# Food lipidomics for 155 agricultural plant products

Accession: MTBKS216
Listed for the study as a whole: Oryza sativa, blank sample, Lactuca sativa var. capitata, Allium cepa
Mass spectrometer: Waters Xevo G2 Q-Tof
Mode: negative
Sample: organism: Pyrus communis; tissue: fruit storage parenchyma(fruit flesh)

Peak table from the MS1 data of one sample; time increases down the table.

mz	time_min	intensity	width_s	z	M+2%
187.942	8.01	1.5e2	3	-	-
691.437	8.02	4.6e2	4	-	-
802.551	8.02	1.4e2	3	-	-
199.805	8.02	2.4e2	2	-	-
124.053	8.02	1.9e2	2	-	-
125.036	8.03	1.2e2	2	-	-
157.928	8.03	3.0e2	2	-	-
197.811	8.04	4.2e2	2	-	-
146.966	8.04	5.0e2	1	-	-
133.039	8.04	2.0e2	2	-	-
130.041	8.04	1.5e2	2	-	-
107.022	8.05	2.1e2	2	-	-
300.209	8.05	1.5e2	3	-	-
199.807	8.06	2.1e2	3	-	-
159.974	8.06	1.5e2	1	-	-
146.962	8.06	2.3e2	2	-	-
693.452	8.06	4.2e2	6	-	-
142.882	8.06	3.3e2	2	-	-
318.720	8.06	2.2e2	2	-	-
139.009	8.06	1.4e2	2	-	-
106.043	8.07	3.1e2	1	-	-
119.027	8.07	1.1e2	3	-	-
221.840	8.07	2.9e2	3	-	-
102.933	8.08	2.6e2	3	-	-
144.881	8.08	4.4e2	9	-	-
133.014	8.09	4.5e2	3	-	-
115.006	8.09	1.7e2	3	-	-
169.878	8.09	1.3e2	2	-	-
148.048	8.09	2.1e2	3	-	-
221.842	8.09	2.7e2	2	-	-
671.462	8.10	2.8e2	4	-	-
692.433	8.10	3.3e2	2	-	-
123.056	8.11	2.3e2	1	-	-
698.490	8.11	1.2e2	3	-	-
322.711	8.11	5.1e2	1	-	-
134.894	8.11	3.8e2	2	-	-
318.718	8.12	3.3e2	2	-	-
142.880	8.12	3.3e2	1	-	-
133.010	8.12	2.6e2	2	-	-
101.935	8.12	1.9e2	4	-	-
691.441	8.13	3.9e2	4	-	-
299.197	8.13	3.4e2	1	-	-
672.471	8.13	1.3e2	4	-	-
243.904	8.14	4.4e2	2	-	-
144.878	8.14	3.0e2	2	-	-
695.460	8.14	4.3e2	5	-	-
148.050	8.14	2.0e2	2	-	-
673.471	8.14	1.8e2	1	-	-
695.474	8.15	3.4e2	2	-	-
133.017	8.15	3.4e2	1	-	-
159.979	8.15	2.2e2	5	-	-
670.456	8.15	2.1e2	3	-	-
121.039	8.15	1.5e2	2	-	-
758.463	8.16	2.4e2	2	-	-
142.883	8.16	2.4e2	2	-	-
134.898	8.16	1.6e2	2	-	-
754.420	8.17	1.5e2	2	-	-
101.937	8.17	2.8e2	3	-	-
144.883	8.18	4.4e2	3	-	-
146.965	8.18	4.0e2	3	-	-
187.943	8.18	2.2e2	3	-	-
318.723	8.18	1.5e2	3	-	-
221.844	8.19	2.7e2	4	-	-
693.441	8.19	2.3e2	2	-	-
697.471	8.19	2.0e2	3	-	-
124.049	8.19	1.4e2	2	-	-
692.430	8.19	1.8e2	2	-	-
195.807	8.21	4.8e2	2	-	-
671.470	8.21	3.2e2	2	-	-
754.437	8.21	2.5e2	1	-	-
115.002	8.21	1.3e2	4	-	-
231.934	8.23	2.0e2	1	-	-
693.458	8.24	2.5e2	3	-	-
146.962	8.24	1.2e2	1	-	-
696.468	8.24	4.3e2	2	-	-
255.822	8.24	2.8e2	2	-	-
697.483	8.24	2.5e2	5	-	-
144.885	8.25	4.4e2	1	-	-
195.812	8.26	3.9e2	4	-	-
300.209	8.26	2.0e2	2	-	-
231.928	8.26	1.2e2	3	-	-
693.444	8.26	3.6e2	2	-	-
692.437	8.26	2.7e2	3	-	-
694.460	8.26	1.4e2	2	-	-
164.838	8.26	2.4e2	1	-	-
243.901	8.27	2.9e2	2	-	-
157.929	8.27	2.6e2	1	-	-
106.041	8.27	2.3e2	3	-	-
121.039	8.27	1.8e2	1	-	-
199.806	8.27	2.1e2	1	-	-
146.959	8.28	2.1e2	3	-	-
693.452	8.28	1.9e2	3	-	-
318.719	8.28	3.6e2	2	-	-
139.008	8.28	1.4e2	2	-	-
671.475	8.29	3.1e2	3	-	-
122.037	8.29	2.7e2	2	-	-
756.450	8.30	1.8e2	2	-	-
115.006	8.30	1.4e2	3	-	-
299.205	8.30	4.3e2	3	-	-
124.051	8.30	3.0e2	2	-	-
699.499	8.30	1.2e2	1	-	-
123.054	8.31	2.9e2	2	-	-
257.821	8.32	2.0e2	2	-	-
102.934	8.32	1.4e2	3	-	-
221.843	8.33	2.4e2	2	-	-
116.026	8.33	1.7e2	1	-	-
124.046	8.34	2.0e2	2	-	-
160.845	8.34	2.0e2	3	-	-
319.234	8.34	1.3e2	3	-	-
142.883	8.35	2.5e2	4	-	-
136.055	8.35	1.3e2	2	-	-
697.479	8.35	2.2e2	4	-	-
146.964	8.35	2.2e2	5	-	-
318.716	8.35	1.9e2	2	-	-
199.802	8.36	2.5e2	2	-	-
159.973	8.36	2.2e2	3	-	-
183.072	8.37	1.5e2	2	-	-
197.812	8.37	2.9e2	2	-	-
115.920	8.37	1.3e2	3	-	-
115.004	8.38	2.1e2	2	-	-
221.849	8.39	1.6e2	2	-	-
134.034	8.39	1.2e2	5	-	-
695.472	8.39	5.0e2	2	-	-
691.440	8.39	4.5e2	3	-	-
116.929	8.39	1.2e2	2	-	-
324.715	8.40	3.6e2	2	-	-
698.483	8.40	1.9e2	2	-	-
144.881	8.40	4.3e2	2	-	-
322.718	8.40	3.4e2	3	-	-
199.802	8.40	2.8e2	2	-	-
159.895	8.40	1.8e2	2	-	-
693.454	8.40	3.4e2	2	-	-
320.719	8.41	3.3e2	3	-	-
137.034	8.41	1.4e2	2	-	-
671.472	8.42	2.6e2	3	-	-
101.934	8.42	1.7e2	4	-	-
219.849	8.43	1.6e2	1	-	-
136.050	8.43	2.3e2	2	-	-
670.455	8.44	2.1e2	3	-	-
115.005	8.44	1.3e2	1	-	-
257.819	8.46	1.2e2	2	-	-
219.845	8.46	4.0e2	3	-	-
243.892	8.46	2.4e2	2	-	-
293.183	8.46	2.0e2	1	-	-
197.806	8.47	3.5e2	2	-	-
133.014	8.48	2.8e2	5	-	-
300.202	8.48	1.5e2	2	-	-
324.726	8.49	2.3e2	2	-	-
106.042	8.49	1.7e2	2	-	-
430.629	8.49	1.5e2	1	-	-
156.982	8.49	1.2e2	3	-	-
142.884	8.50	2.4e2	4	-	-
692.432	8.50	1.6e2	2	-	-
699.495	8.50	1.3e2	3	-	-
221.843	8.51	2.5e2	1	-	-
162.892	8.51	2.3e2	2	-	-
199.801	8.51	1.5e2	3	-	-
322.716	8.51	4.5e2	1	-	-
134.896	8.51	1.6e2	4	-	-
195.812	8.52	3.0e2	3	-	-
324.715	8.52	1.2e2	2	-	-
199.808	8.53	2.6e2	3	-	-
320.720	8.53	3.0e2	3	-	-
697.494	8.53	2.2e2	1	-	-
182.837	8.53	1.4e2	2	-	-
106.037	8.53	3.3e2	2	-	-
197.812	8.53	2.3e2	2	-	-
124.054	8.53	1.3e2	3	-	-
110.038	8.53	1.2e2	3	-	-
146.966	8.54	2.8e2	6	-	-
121.039	8.54	1.9e2	4	-	-
139.008	8.54	1.8e2	3	-	-
695.469	8.54	3.4e2	3	-	-
101.933	8.54	1.7e2	3	-	-
123.059	8.54	1.6e2	4	-	-
691.435	8.55	3.5e2	2	1	-
116.928	8.55	1.4e2	1	-	-
226.900	8.55	1.8e2	2	-	-
243.904	8.55	2.7e2	2	-	-
197.806	8.56	3.2e2	1	-	-
127.049	8.56	1.3e2	1	-	-
671.475	8.56	4.2e2	2	-	-
136.050	8.56	2.7e2	2	-	-
221.842	8.56	1.8e2	3	-	-
195.808	8.57	4.7e2	2	-	-
146.969	8.57	2.9e2	1	-	-
134.033	8.57	1.6e2	3	-	-
115.002	8.57	1.2e2	2	-	-
133.017	8.57	2.7e2	5	-	-
219.847	8.58	3.2e2	4	-	-
255.825	8.58	1.4e2	3	-	-
148.059	8.58	1.4e2	2	-	-
693.452	8.58	2.9e2	2	-	-
148.050	8.58	1.4e2	3	-	-
693.463	8.59	2.7e2	2	-	-
139.007	8.60	2.1e2	1	-	-
322.722	8.60	3.6e2	2	-	-
142.886	8.60	2.7e2	2	-	-
195.816	8.60	5.1e2	3	-	-
134.896	8.60	1.4e2	2	-	-
146.877	8.60	1.3e2	2	-	-
299.205	8.61	4.3e2	5	1	-
146.965	8.62	4.0e2	3	-	-
106.043	8.62	2.4e2	2	-	-
187.939	8.62	1.3e2	2	-	-
162.841	8.63	1.4e2	2	-	-
199.805	8.63	1.9e2	2	-	-
754.428	8.63	1.5e2	3	-	-
255.821	8.63	1.7e2	3	-	-
243.902	8.64	1.6e2	4	-	-
160.841	8.64	1.4e2	2	-	-
159.976	8.65	2.7e2	4	-	-
139.010	8.65	1.2e2	2	-	-
133.017	8.66	2.2e2	3	-	-
318.716	8.66	1.6e2	3	-	-
300.205	8.66	2.3e2	2	-	-
201.956	8.67	1.9e2	2	-	-
146.969	8.68	3.6e2	3	-	-
243.952	8.68	1.4e2	4	-	-
160.845	8.69	1.4e2	1	-	-
692.442	8.69	2.3e2	1	-	-
695.458	8.69	2.3e2	2	-	-
124.052	8.69	1.8e2	1	-	-
299.203	8.70	4.1e2	3	-	-
199.801	8.70	2.2e2	2	-	-
137.034	8.71	2.2e2	3	-	-
670.470	8.71	1.4e2	3	-	-
134.893	8.71	2.5e2	2	-	-
324.714	8.72	1.4e2	3	-	-
320.715	8.72	3.5e2	3	-	-
106.042	8.72	2.9e2	2	-	-
255.818	8.72	1.8e2	1	-	-
116.929	8.72	1.5e2	2	-	-
159.976	8.73	3.1e2	1	-	-
102.932	8.73	1.1e2	4	-	-
671.471	8.74	2.7e2	2	-	-
299.204	8.75	4.1e2	3	-	-
693.460	8.75	2.1e2	2	-	-
164.838	8.75	1.7e2	2	-	-
124.046	8.75	1.6e2	3	-	-
134.035	8.76	1.5e2	3	-	-
142.880	8.77	2.5e2	2	-	-
669.450	8.77	3.8e2	2	-	-
261.893	8.77	1.9e2	3	-	-
133.014	8.77	1.5e2	1	-	-
320.720	8.78	3.3e2	2	-	-
696.465	8.78	1.6e2	4	-	-
219.846	8.78	3.7e2	2	-	-
693.458	8.78	2.6e2	2	-	-
197.810	8.79	4.0e2	2	-	-
485.292	8.79	1.4e2	3	-	-
671.455	8.79	3.7e2	3	-	-
697.484	8.79	3.2e2	3	-	-
243.954	8.79	1.6e2	2	-	-
107.026	8.80	2.6e2	4	-	-
257.820	8.81	1.5e2	1	-	-
669.461	8.82	3.8e2	3	-	-
134.031	8.82	1.4e2	3	-	-
148.054	8.82	1.4e2	2	-	-
115.922	8.83	1.7e2	1	-	-
101.936	8.83	1.6e2	4	-	-
136.052	8.84	2.4e2	3	-	-
691.446	8.84	2.2e2	2	-	-
110.041	8.84	1.7e2	2	-	-
146.963	8.84	3.4e2	2	-	-
754.423	8.84	3.0e2	2	-	-
159.975	8.84	2.2e2	1	-	-
134.034	8.84	1.3e2	2	-	-
133.015	8.85	2.3e2	4	-	-
137.036	8.85	1.9e2	3	-	-
696.466	8.86	2.0e2	3	-	-
670.454	8.86	2.9e2	2	-	-
146.968	8.87	3.3e2	3	-	-
106.043	8.87	3.3e2	2	-	-
261.892	8.87	4.4e2	1	-	-
197.809	8.87	3.0e2	3	-	-
195.811	8.87	2.9e2	3	-	-
255.823	8.87	2.3e2	2	-	-
197.902	8.87	2.2e2	2	-	-
182.841	8.87	1.8e2	4	-	-
320.719	8.87	4.3e2	2	-	-
144.922	8.87	2.6e2	3	-	-
288.755	8.87	1.2e2	3	-	-
160.844	8.87	1.2e2	2	-	-
322.721	8.88	4.0e2	2	-	-
134.896	8.88	1.3e2	4	-	-
219.844	8.88	4.6e2	2	-	-
693.445	8.89	2.1e2	2	-	-
216.880	8.89	1.4e2	2	-	-
257.815	8.89	2.1e2	3	-	-
669.458	8.90	4.5e2	6	-	-
197.814	8.90	2.6e2	2	-	-
144.883	8.90	2.2e2	1	-	-
692.439	8.90	4.0e2	2	-	-
322.702	8.91	1.1e2	2	-	-
299.205	8.92	4.9e2	1	-	-
199.807	8.92	3.6e2	2	-	-
221.846	8.92	2.9e2	2	-	-
322.715	8.92	2.3e2	2	-	-
672.453	8.92	1.2e2	1	-	-
144.875	8.93	2.7e2	1	-	-
107.028	8.93	1.8e2	3	-	-
324.708	8.93	1.6e2	3	-	-
109.040	8.93	4.9e2	4	-	-
671.470	8.93	3.3e2	2	-	-
123.058	8.93	2.2e2	2	-	-
106.040	8.93	1.7e2	1	-	-
320.721	8.94	4.5e2	10	-	-
146.965	8.94	4.0e2	1	-	-
142.880	8.94	2.7e2	4	-	-
182.841	8.94	2.7e2	3	-	-
195.809	8.95	4.2e2	1	-	-
320.714	8.95	4.1e2	2	-	-
124.053	8.95	2.0e2	1	-	-
691.433	8.95	4.2e2	3	-	-
692.453	8.95	3.1e2	2	-	-
696.464	8.96	2.7e2	5	-	-
322.715	8.97	2.9e2	2	-	-
669.454	8.98	4.7e2	2	1	-
231.930	8.98	1.6e2	4	-	-
101.931	8.99	2.0e2	2	-	-
133.018	8.99	1.8e2	3	-	-
485.286	8.99	1.4e2	3	-	-
318.718	8.99	1.3e2	2	-	-
324.713	9.00	2.6e2	3	-	-
134.894	9.00	2.3e2	3	-	-
693.457	9.01	3.4e2	5	-	-
144.880	9.01	3.1e2	5	-	-
754.437	9.01	1.3e2	4	-	-
300.208	9.01	1.2e2	3	-	-
322.718	9.02	3.9e2	2	-	-
257.821	9.02	1.5e2	2	-	-
119.950	9.02	1.5e2	1	-	-
299.206	9.03	4.1e2	4	-	-
691.442	9.03	3.6e2	2	-	-
319.234	9.03	2.3e2	1	-	-
756.449	9.03	1.4e2	2	-	-
133.013	9.03	2.0e2	3	-	-
695.454	9.03	3.5e2	2	-	-
221.843	9.03	1.1e2	1	-	-
148.050	9.05	1.4e2	3	-	-
695.471	9.05	3.8e2	1	1	-
101.932	9.05	2.7e2	2	-	-
732.447	9.05	1.4e2	3	-	-
322.712	9.06	3.2e2	4	-	-
182.838	9.06	2.1e2	2	-	-
318.720	9.06	1.4e2	2	-	-
123.054	9.06	2.8e2	1	-	-
146.964	9.07	3.3e2	4	-	-
693.450	9.07	2.0e2	3	-	-
695.476	9.08	2.8e2	2	-	-
195.809	9.08	2.8e2	1	-	-
324.719	9.08	2.2e2	2	-	-
187.943	9.08	1.7e2	2	-	-
144.882	9.09	2.4e2	2	-	-
142.883	9.09	4.2e2	2	-	-
258.904	9.10	1.6e2	2	-	-
107.025	9.10	1.5e2	1	-	-
299.198	9.10	3.8e2	2	-	-
697.488	9.10	2.7e2	3	-	-
138.021	9.10	1.4e2	2	-	-
692.452	9.10	1.3e2	3	-	-
146.968	9.11	2.9e2	7	-	-
101.936	9.11	2.5e2	2	-	-
116.927	9.11	1.2e2	2	-	-
693.468	9.11	1.8e2	2	-	-
133.017	9.11	1.8e2	2	-	-
197.809	9.11	2.7e2	3	-	-
199.804	9.12	1.8e2	2	-	-
123.053	9.12	2.9e2	2	-	-
134.898	9.13	1.9e2	2	-	-
195.812	9.13	3.7e2	4	-	-
671.467	9.13	1.6e2	2	-	-
263.895	9.13	1.4e2	2	-	-
695.469	9.13	4.4e2	5	-	-
696.473	9.13	3.6e2	3	-	-
318.719	9.14	1.6e2	1	-	-
231.940	9.15	1.8e2	2	-	-
691.443	9.15	3.2e2	1	-	-
219.848	9.16	2.6e2	2	-	-
106.042	9.16	2.3e2	2	-	-
324.717	9.16	1.9e2	2	-	-
732.446	9.16	1.4e2	1	-	-
288.758	9.16	1.8e2	1	-	-
201.958	9.16	1.4e2	3	-	-
133.016	9.16	2.2e2	1	-	-
697.485	9.17	3.7e2	1	-	-
123.057	9.17	1.8e2	1	-	-
671.463	9.18	2.5e2	3	-	-
148.051	9.18	1.3e2	2	-	-
219.843	9.19	2.7e2	4	-	-
180.861	9.19	1.4e2	3	-	-
182.836	9.19	1.3e2	2	-	-
324.716	9.19	2.6e2	1	-	-
322.716	9.20	4.2e2	2	-	-
693.471	9.20	3.0e2	1	-	-
157.931	9.20	1.3e2	2	-	-
159.975	9.20	3.5e2	1	-	-
221.844	9.20	3.1e2	4	-	-
144.882	9.21	4.4e2	9	-	-
